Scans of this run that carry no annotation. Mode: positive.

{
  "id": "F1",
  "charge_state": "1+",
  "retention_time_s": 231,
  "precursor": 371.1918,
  "data": {"86.097": 2.7, "116.071": 3.7, "268.152": 25.7, "309.213": 2.4, "309.244": 2.4, "311.158": 100.0, "371.191": 90.2}
}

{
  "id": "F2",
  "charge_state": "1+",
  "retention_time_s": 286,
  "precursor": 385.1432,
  "data": {"124.076": 12.5, "180.102": 100.0, "303.171": 31.2}
}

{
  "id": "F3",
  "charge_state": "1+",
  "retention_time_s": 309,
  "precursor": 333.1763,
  "data": {"109.102": 2.0, "121.101": 2.0, "128.954": 1.4, "147.081": 1.8, "211.147": 1.8, "218.115": 10.0, "236.126": 69.3, "241.196": 1.7, "251.180": 2.2, "259.205": 2.5, "269.190": 5.0, "287.201": 5.1, "297.184": 1.7, "309.258": 1.7, "315.195": 4.0, "333.178": 100.0}
}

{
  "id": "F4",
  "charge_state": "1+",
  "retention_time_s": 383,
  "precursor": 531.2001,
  "data": {"142.939": 100.0, "309.296": 2.3, "411.251": 39.5, "433.230": 3.1, "531.201": 84.2}
}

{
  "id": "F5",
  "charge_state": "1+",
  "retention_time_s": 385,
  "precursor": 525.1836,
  "data": {"91.921": 2.7, "91.925": 2.4, "409.206": 15.0, "427.158": 3.9, "427.216": 70.4, "445.227": 100.0, "445.289": 3.9, "463.236": 7.4, "468.239": 3.4, "525.183": 35.7}
}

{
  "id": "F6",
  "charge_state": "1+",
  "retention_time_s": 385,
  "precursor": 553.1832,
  "data": {"164.921": 100.0, "455.313": 12.4, "473.325": 3.0, "553.182": 14.7}
}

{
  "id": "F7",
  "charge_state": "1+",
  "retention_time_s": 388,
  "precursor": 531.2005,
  "data": {"142.939": 100.0, "411.251": 45.3, "433.231": 2.1, "513.326": 2.1, "531.201": 89.6}
}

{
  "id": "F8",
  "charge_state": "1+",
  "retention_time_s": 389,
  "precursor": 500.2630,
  "data": {"79.948": 1.6, "119.968": 1.9, "224.262": 2.1, "270.110": 17.8, "305.230": 2.2, "309.276": 2.5, "358.234": 2.8, "403.980": 2.1, "410.924": 2.4, "454.262": 14.1, "482.251": 2.7, "500.262": 100.0}
}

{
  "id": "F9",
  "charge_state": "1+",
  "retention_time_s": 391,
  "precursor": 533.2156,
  "data": {"142.939": 100.0, "413.266": 12.8, "533.217": 22.1}
}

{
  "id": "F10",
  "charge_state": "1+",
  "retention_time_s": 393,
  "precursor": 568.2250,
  "data": {"393.210": 24.9, "411.221": 62.5, "429.232": 42.5, "447.242": 39.2, "465.253": 5.8, "491.178": 6.4, "509.189": 15.8, "527.199": 100.0, "545.210": 22.0}
}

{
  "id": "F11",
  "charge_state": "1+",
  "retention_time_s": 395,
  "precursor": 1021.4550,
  "data": {"142.939": 94.1, "355.265": 4.4, "356.268": 2.0, "373.274": 2.6, "413.266": 21.9, "515.206": 3.0, "533.216": 100.0, "533.300": 2.7, "551.229": 2.5}
}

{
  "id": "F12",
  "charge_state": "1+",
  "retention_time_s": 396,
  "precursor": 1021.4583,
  "data": {"101.898": 2.0, "142.939": 86.3, "309.290": 2.7, "355.263": 2.5, "413.267": 23.0, "491.961": 2.5, "533.133": 2.2, "533.216": 100.0, "533.302": 3.6, "613.175": 2.4, "701.462": 2.2, "734.299": 2.4, "941.508": 2.4, "966.887": 2.3}
}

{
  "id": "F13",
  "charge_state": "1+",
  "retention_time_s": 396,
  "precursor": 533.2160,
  "data": {"142.939": 100.0, "413.267": 13.0, "417.238": 2.3, "533.217": 21.6}
}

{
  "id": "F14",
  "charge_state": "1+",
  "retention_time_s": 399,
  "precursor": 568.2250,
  "data": {"91.922": 3.4, "304.121": 2.3, "393.210": 35.8, "409.206": 2.7, "411.221": 95.8, "429.232": 71.2, "447.242": 53.4, "454.263": 4.2, "465.253": 5.6, "470.293": 6.7, "488.305": 7.1, "491.178": 4.9, "509.188": 34.3, "527.199": 100.0, "545.209": 32.3, "568.221": 4.1}
}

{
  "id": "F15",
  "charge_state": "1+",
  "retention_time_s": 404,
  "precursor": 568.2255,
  "data": {"91.922": 5.4, "146.932": 5.5, "328.130": 4.7, "393.211": 37.4, "411.221": 100.0, "429.231": 56.3, "447.240": 20.0, "467.284": 5.3, "491.173": 6.0, "509.186": 37.0, "527.198": 54.4, "545.211": 45.8, "550.284": 4.9}
}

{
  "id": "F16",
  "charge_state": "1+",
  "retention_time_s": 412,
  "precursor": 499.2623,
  "data": {"90.977": 33.7, "355.262": 2.1, "417.239": 4.3, "431.277": 36.8, "435.249": 3.5, "453.259": 100.0}
}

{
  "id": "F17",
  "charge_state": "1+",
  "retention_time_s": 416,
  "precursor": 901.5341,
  "data": {"91.920": 5.0, "91.926": 4.2, "95.060": 3.4, "136.915": 2.1, "264.224": 2.5, "411.221": 12.8, "429.232": 33.6, "447.242": 76.5, "465.253": 100.0, "483.265": 4.8, "488.269": 2.7, "511.255": 2.5, "855.531": 46.6, "856.937": 2.7, "873.533": 6.8}
}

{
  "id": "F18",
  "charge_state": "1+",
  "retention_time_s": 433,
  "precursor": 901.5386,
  "data": {"91.922": 9.7, "101.126": 5.7, "142.989": 4.8, "163.015": 5.9, "411.222": 10.6, "429.233": 17.3, "447.241": 68.7, "465.254": 100.0, "493.246": 8.3, "511.258": 8.4, "603.344": 7.1, "855.528": 85.7}
}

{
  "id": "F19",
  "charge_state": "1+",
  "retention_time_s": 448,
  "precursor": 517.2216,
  "data": {"142.939": 100.0, "517.222": 16.7}
}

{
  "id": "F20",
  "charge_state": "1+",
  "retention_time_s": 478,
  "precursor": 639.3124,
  "data": {"77.095": 2.3, "210.051": 8.1, "211.058": 7.1, "212.066": 27.8, "224.066": 100.0, "224.088": 3.7, "309.340": 3.5, "313.152": 20.0, "315.168": 13.6, "335.134": 98.1, "337.150": 33.5, "347.134": 31.6, "349.152": 4.3, "512.233": 4.2, "573.747": 2.6, "593.676": 2.3, "619.303": 3.4, "639.313": 36.8}
}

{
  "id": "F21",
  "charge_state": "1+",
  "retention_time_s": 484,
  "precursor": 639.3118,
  "data": {"88.883": 3.0, "97.129": 3.0, "141.844": 3.2, "149.035": 2.5, "173.828": 3.1, "186.848": 2.8, "210.051": 6.2, "211.058": 6.7, "212.066": 25.0, "224.066": 100.0, "267.094": 3.0, "306.820": 3.8, "313.152": 24.7, "315.169": 11.4, "335.134": 91.2, "337.150": 30.7, "347.134": 32.8, "366.884": 3.9, "514.233": 4.4, "619.315": 5.8, "639.313": 38.4}
}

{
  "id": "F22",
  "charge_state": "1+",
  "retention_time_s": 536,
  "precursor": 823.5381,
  "data": {"395.224": 6.2, "413.237": 48.7, "431.248": 71.9, "449.258": 100.0, "467.268": 15.0, "472.277": 4.3, "627.396": 2.2, "823.540": 55.1}
}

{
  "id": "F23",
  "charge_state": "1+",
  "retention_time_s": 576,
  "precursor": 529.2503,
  "data": {"124.938": 3.8, "198.975": 64.6, "214.990": 2.0, "309.365": 2.2, "437.204": 100.0, "529.246": 35.3}
}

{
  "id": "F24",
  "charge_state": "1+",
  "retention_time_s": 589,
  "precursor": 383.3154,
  "data": {"81.071": 8.7, "83.086": 4.2, "95.086": 4.5, "107.086": 4.1, "109.101": 3.5, "116.961": 3.1, "129.033": 3.0, "132.036": 2.6, "133.101": 3.6, "135.117": 5.6, "147.117": 6.0, "159.118": 5.2, "227.178": 3.6, "253.196": 4.2, "255.211": 6.9, "288.209": 3.3, "327.142": 4.0, "341.282": 3.5, "365.320": 9.8, "383.314": 100.0}
}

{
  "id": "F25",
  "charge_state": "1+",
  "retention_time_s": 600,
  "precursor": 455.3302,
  "data": {"115.037": 26.2, "346.242": 1.2, "363.287": 3.1, "455.325": 100.0}
}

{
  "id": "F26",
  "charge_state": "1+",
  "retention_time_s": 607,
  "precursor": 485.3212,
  "data": {"187.037": 74.7, "321.277": 100.0, "485.318": 92.9}
}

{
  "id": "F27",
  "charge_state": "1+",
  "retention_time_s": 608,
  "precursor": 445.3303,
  "data": {"81.070": 25.8, "83.086": 10.2, "95.086": 27.7, "97.101": 7.2, "109.101": 25.9, "119.086": 7.4, "121.102": 7.3, "123.117": 13.0, "149.096": 34.2, "151.076": 42.9, "165.091": 90.8, "167.070": 100.0, "177.092": 10.9, "179.070": 10.0, "189.091": 18.1, "191.108": 13.9, "203.106": 11.9, "205.122": 27.1, "207.102": 12.3, "217.123": 10.3, "427.317": 17.0, "445.329": 56.8}
}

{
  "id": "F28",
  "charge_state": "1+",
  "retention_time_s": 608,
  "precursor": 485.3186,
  "data": {"187.037": 75.9, "313.273": 2.1, "321.277": 100.0, "485.321": 80.8}
}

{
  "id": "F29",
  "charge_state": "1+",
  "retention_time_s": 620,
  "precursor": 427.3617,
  "data": {"81.071": 4.2, "83.086": 2.4, "95.086": 4.1, "109.102": 4.3, "111.117": 2.2, "135.117": 2.2, "137.096": 2.5, "149.096": 5.9, "151.076": 6.8, "165.091": 100.0, "167.104": 3.8, "175.076": 7.5, "177.091": 3.3, "191.105": 4.9, "205.123": 6.3, "291.231": 3.1, "301.140": 2.9, "315.119": 2.7, "381.315": 2.2, "427.356": 11.2}
}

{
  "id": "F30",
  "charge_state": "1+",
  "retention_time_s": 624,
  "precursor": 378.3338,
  "data": {"332.293": 20.4, "378.336": 100.0}
}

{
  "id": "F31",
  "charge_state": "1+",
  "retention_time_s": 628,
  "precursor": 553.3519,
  "data": {"90.976": 3.1, "104.107": 2.6, "184.073": 3.7, "349.212": 34.1, "485.361": 100.0, "553.356": 5.6}
}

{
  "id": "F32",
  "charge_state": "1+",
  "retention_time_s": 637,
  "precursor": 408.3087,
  "data": {"81.019": 95.2, "89.060": 3.9, "94.027": 35.4, "108.042": 10.0, "122.058": 7.2, "136.074": 9.9, "150.089": 12.7, "164.105": 18.5, "178.120": 15.7, "184.888": 3.3, "192.136": 13.0, "206.116": 3.2, "206.151": 12.7, "220.167": 5.6, "221.175": 25.4, "236.163": 7.1, "248.163": 9.5, "250.178": 100.0, "250.205": 3.3, "266.173": 27.2, "362.303": 4.0, "406.293": 6.9}
}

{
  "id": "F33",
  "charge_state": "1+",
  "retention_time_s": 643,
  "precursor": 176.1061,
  "data": {"82.053": 7.2, "93.045": 4.8, "94.053": 14.8, "95.061": 4.0, "108.069": 4.3, "109.040": 2.5, "134.072": 44.7, "135.079": 100.0, "136.075": 2.3, "153.090": 3.5, "176.106": 38.7}
}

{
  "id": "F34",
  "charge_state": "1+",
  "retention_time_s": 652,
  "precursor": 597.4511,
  "data": {"80.024": 1.5, "105.032": 1.3, "151.099": 2.3, "152.119": 1.7, "165.091": 3.3, "186.066": 1.5, "189.125": 2.7, "191.105": 3.2, "205.120": 3.6, "219.137": 3.1, "248.140": 1.2, "259.205": 4.2, "261.148": 3.1, "275.165": 1.3, "305.283": 1.3, "318.217": 10.2, "428.367": 2.5, "429.371": 1.4, "468.358": 26.0, "579.446": 1.3, "593.944": 1.3, "597.450": 100.0}
}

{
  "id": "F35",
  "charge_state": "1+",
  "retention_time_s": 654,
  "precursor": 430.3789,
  "data": {"83.086": 2.9, "95.086": 2.5, "109.102": 2.5, "137.097": 3.1, "138.100": 2.1, "164.084": 3.0, "165.091": 100.0, "166.095": 55.3, "167.098": 3.2, "205.122": 5.9, "206.127": 6.1, "339.348": 2.1, "430.372": 15.4}
}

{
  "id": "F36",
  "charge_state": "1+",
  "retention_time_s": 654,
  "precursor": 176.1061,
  "data": {"82.053": 8.3, "93.045": 4.4, "94.053": 14.2, "95.061": 4.4, "108.069": 4.8, "109.040": 2.4, "134.071": 45.1, "135.079": 100.0, "136.074": 2.4, "153.090": 3.7, "161.082": 2.1, "176.106": 42.8}
}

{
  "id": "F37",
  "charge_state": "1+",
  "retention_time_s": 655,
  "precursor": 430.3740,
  "data": {"83.086": 2.5, "97.102": 2.4, "137.096": 2.5, "164.083": 2.9, "165.091": 100.0, "166.095": 52.1, "167.097": 3.9, "205.123": 7.3, "206.126": 6.8, "339.346": 4.2, "389.216": 2.2, "430.374": 29.3}
}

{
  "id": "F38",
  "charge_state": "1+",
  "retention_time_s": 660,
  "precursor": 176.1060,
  "data": {"82.053": 8.0, "93.045": 4.0, "94.053": 13.4, "95.061": 4.4, "108.069": 4.5, "109.040": 2.4, "134.071": 43.9, "135.079": 100.0, "136.074": 2.5, "153.090": 3.8, "176.106": 43.0}
}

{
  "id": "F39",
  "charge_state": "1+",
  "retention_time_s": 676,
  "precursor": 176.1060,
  "data": {"82.053": 6.6, "93.045": 4.1, "94.053": 13.0, "95.061": 3.8, "108.069": 4.0, "109.040": 2.7, "134.072": 41.7, "135.079": 100.0, "136.075": 2.3, "153.090": 3.5, "176.106": 42.7}
}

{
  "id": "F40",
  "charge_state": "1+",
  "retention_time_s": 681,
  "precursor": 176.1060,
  "data": {"82.053": 6.0, "93.045": 4.5, "94.053": 15.0, "95.061": 3.4, "108.069": 4.6, "109.040": 2.6, "134.072": 46.0, "135.079": 100.0, "136.074": 2.1, "153.090": 3.6, "176.106": 40.8}
}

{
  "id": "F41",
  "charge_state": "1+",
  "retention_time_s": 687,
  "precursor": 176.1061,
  "data": {"82.053": 5.8, "93.045": 4.0, "94.053": 14.4, "95.061": 3.4, "108.069": 4.5, "109.040": 2.3, "134.072": 44.2, "135.079": 100.0, "153.090": 3.4, "176.106": 40.4}
}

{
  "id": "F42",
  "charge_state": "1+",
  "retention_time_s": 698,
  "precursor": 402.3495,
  "data": {"83.086": 2.7, "97.102": 1.8, "108.058": 1.7, "109.065": 1.4, "121.065": 2.6, "136.052": 18.3, "137.060": 45.0, "138.068": 29.0, "149.060": 2.7, "149.096": 1.9, "150.068": 11.9, "163.075": 6.0, "177.091": 64.4, "191.107": 3.5, "192.115": 1.3, "402.350": 100.0}
}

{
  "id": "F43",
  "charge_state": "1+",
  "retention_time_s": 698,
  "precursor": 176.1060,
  "data": {"82.053": 5.9, "93.045": 4.4, "94.053": 14.1, "95.061": 3.2, "108.069": 4.4, "109.040": 2.5, "134.072": 45.3, "135.079": 100.0, "153.090": 3.6, "176.106": 41.7}
}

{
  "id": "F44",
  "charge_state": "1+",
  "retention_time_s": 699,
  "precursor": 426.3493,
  "data": {"81.071": 6.0, "95.086": 3.4, "109.102": 3.1, "123.117": 2.4, "136.089": 3.4, "137.096": 1.9, "137.133": 2.6, "164.083": 35.1, "165.091": 74.6, "166.099": 2.3, "203.108": 2.7, "205.123": 9.1, "344.272": 1.9, "426.350": 100.0}
}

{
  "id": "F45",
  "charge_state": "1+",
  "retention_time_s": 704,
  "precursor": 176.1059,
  "data": {"82.053": 5.4, "93.045": 4.2, "94.053": 14.0, "95.061": 3.0, "108.069": 4.3, "109.040": 2.7, "134.072": 44.8, "135.079": 100.0, "153.090": 3.7, "176.106": 39.9}
}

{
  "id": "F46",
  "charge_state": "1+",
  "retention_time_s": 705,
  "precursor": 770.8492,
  "data": {"90.977": 34.3, "158.964": 50.5, "226.952": 100.0, "294.939": 4.9, "362.927": 22.8, "430.915": 11.1}
}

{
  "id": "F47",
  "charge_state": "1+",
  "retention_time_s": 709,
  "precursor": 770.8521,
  "data": {"90.977": 36.4, "158.964": 48.9, "226.952": 100.0, "294.940": 4.4, "362.926": 21.6, "430.914": 10.4, "634.444": 2.2}
}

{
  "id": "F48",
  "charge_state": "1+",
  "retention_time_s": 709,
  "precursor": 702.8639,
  "data": {"90.977": 40.8, "158.964": 57.4, "226.952": 100.0, "294.939": 5.1, "362.927": 21.8, "430.914": 4.5, "634.442": 2.4}
}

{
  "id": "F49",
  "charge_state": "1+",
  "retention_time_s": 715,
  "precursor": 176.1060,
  "data": {"82.053": 5.9, "93.045": 4.5, "94.053": 15.1, "95.061": 3.6, "108.069": 4.6, "109.040": 2.5, "134.072": 46.2, "135.079": 100.0, "136.075": 2.2, "153.090": 3.6, "176.106": 40.4}
}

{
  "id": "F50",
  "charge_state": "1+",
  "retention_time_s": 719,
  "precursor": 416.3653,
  "data": {"122.073": 2.8, "150.068": 24.3, "151.076": 93.6, "152.083": 9.2, "164.083": 4.5, "177.091": 3.5, "191.107": 27.9, "205.123": 2.6, "416.365": 100.0}
}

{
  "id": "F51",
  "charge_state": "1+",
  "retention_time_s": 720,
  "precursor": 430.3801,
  "data": {"90.977": 45.5, "149.096": 3.0, "158.964": 37.6, "165.091": 11.9, "177.091": 2.1, "177.128": 3.5, "178.099": 4.2, "179.107": 10.8, "187.112": 3.2, "190.099": 4.0, "191.107": 3.9, "205.123": 73.8, "226.952": 34.4, "415.357": 3.5, "430.380": 100.0}
}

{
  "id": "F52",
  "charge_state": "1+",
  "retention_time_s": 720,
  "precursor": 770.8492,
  "data": {"90.977": 39.4, "158.964": 55.5, "226.952": 100.0, "294.939": 4.9, "362.927": 23.0, "430.914": 8.6, "634.446": 3.2}
}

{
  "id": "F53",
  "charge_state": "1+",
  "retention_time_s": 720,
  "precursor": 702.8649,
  "data": {"90.977": 40.7, "158.964": 54.3, "226.952": 100.0, "294.940": 5.8, "362.927": 19.6, "430.916": 4.5, "634.444": 2.6}
}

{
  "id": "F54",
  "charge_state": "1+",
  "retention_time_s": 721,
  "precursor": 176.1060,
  "data": {"82.053": 5.7, "93.045": 4.2, "94.053": 14.6, "95.061": 3.5, "108.069": 4.1, "109.040": 2.4, "134.072": 45.4, "135.079": 100.0, "153.090": 3.7, "176.106": 39.0}
}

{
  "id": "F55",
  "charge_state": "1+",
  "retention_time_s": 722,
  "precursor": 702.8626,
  "data": {"90.977": 37.7, "158.964": 51.3, "226.952": 100.0, "294.940": 6.1, "362.927": 17.8, "430.914": 5.7, "634.445": 2.7}
}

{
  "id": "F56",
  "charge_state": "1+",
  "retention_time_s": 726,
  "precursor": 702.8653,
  "data": {"90.977": 38.3, "158.964": 53.5, "226.952": 100.0, "294.939": 7.3, "362.927": 17.9, "430.912": 4.1, "634.448": 2.6}
}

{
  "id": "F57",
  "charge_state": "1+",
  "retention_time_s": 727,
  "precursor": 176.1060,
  "data": {"82.053": 6.3, "93.045": 4.1, "94.053": 13.5, "95.061": 3.3, "108.069": 4.0, "109.040": 2.6, "134.072": 43.0, "135.079": 100.0, "153.090": 3.7, "176.106": 43.6}
}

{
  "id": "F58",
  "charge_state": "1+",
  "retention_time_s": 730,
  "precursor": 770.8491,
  "data": {"90.977": 37.1, "158.964": 47.0, "226.952": 100.0, "294.939": 5.5, "362.927": 21.5, "430.915": 10.1, "634.447": 4.6}
}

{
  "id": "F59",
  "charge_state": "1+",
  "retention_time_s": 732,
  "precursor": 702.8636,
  "data": {"90.977": 40.4, "158.964": 53.5, "226.952": 100.0, "294.939": 6.1, "362.927": 17.6, "430.915": 5.2, "634.444": 3.0}
}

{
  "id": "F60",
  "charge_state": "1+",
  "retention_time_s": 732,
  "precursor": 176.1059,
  "data": {"82.053": 5.6, "93.045": 3.9, "94.053": 13.3, "95.061": 3.4, "108.069": 4.1, "109.040": 2.6, "134.072": 43.6, "135.079": 100.0, "153.090": 3.7, "176.106": 41.8}
}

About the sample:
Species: Mus musculus
Mass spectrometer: Q Exactive
Preparation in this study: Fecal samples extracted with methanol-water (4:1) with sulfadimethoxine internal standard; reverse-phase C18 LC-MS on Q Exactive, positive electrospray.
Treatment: normal chow diet (control)
Method: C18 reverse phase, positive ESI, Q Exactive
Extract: methanol-water (4:1)
Material: feces
Time: day 96
Health: healthy
Dataset: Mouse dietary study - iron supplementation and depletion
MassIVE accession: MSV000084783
